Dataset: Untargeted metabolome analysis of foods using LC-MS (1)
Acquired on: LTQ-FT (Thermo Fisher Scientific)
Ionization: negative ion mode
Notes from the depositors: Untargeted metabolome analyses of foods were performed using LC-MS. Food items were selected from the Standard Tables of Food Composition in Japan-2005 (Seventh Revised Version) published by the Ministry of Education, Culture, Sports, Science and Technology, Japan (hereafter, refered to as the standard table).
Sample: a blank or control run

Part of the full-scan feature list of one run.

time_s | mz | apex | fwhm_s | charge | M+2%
6313 | 394.590 | 2.7e3 | 25 | - | -
6313 | 631.719 | 2.6e3 | 17 | - | -
6313 | 552.445 | 2.4e3 | 17 | - | -
6313 | 451.072 | 2.4e3 | 19 | - | -
6313 | 613.784 | 2.3e3 | 20 | - | -
6313 | 424.960 | 2.3e3 | 17 | - | -
6313 | 374.885 | 2.2e3 | 23 | - | -
6315 | 690.530 | 8.2e3 | 28 | - | -
6315 | 599.717 | 7.4e3 | 23 | - | -
6315 | 541.711 | 6.2e3 | 33 | - | -
6315 | 789.169 | 6.1e3 | 13 | - | -
6315 | 891.578 | 5.8e3 | 12 | - | -
6315 | 463.795 | 5.2e3 | 26 | - | -
6315 | 552.427 | 5.2e3 | 16 | - | -
6315 | 745.647 | 4.8e3 | 17 | - | -
6315 | 525.716 | 4.7e3 | 23 | - | -
6315 | 469.781 | 4.5e3 | 32 | - | -
6315 | 424.946 | 3.8e3 | 27 | - | -
6315 | 502.208 | 3.3e3 | 21 | - | -
6315 | 1343.901 | 3.2e3 | 17 | - | -
6315 | 920.693 | 3.2e3 | 27 | - | -
6315 | 482.427 | 3.1e3 | 17 | - | -
6315 | 568.644 | 3.0e3 | 19 | - | -
6317 | 453.786 | 7.0e3 | 23 | - | -
6317 | 307.856 | 6.3e3 | 32 | - | -
6317 | 570.714 | 5.4e3 | 31 | - | -
6317 | 716.644 | 3.8e3 | 20 | - | -
6317 | 235.926 | 3.7e3 | 53 | - | -
6317 | 789.155 | 2.4e3 | 36 | - | -
6317 | 498.784 | 2.1e3 | 26 | - | -
6320 | 317.864 | 8.6e3 | 38 | - | -
6320 | 642.644 | 3.2e3 | 29 | - | -
6323 | 609.725 | 8.4e3 | 23 | 1 | -
6323 | 424.784 | 4.7e3 | 26 | - | -
6323 | 375.870 | 4.6e3 | 38 | - | -
6323 | 235.926 | 4.6e3 | 36 | - | -
6323 | 333.859 | 2.3e3 | 32 | - | -
6331 | 613.799 | 3.6e3 | 26 | - | -
6331 | 552.420 | 2.3e3 | 20 | - | -
6345 | 337.862 | 2.3e3 | 16 | - | -
6370 | 190.929 | 2.4e3 | 40 | - | -
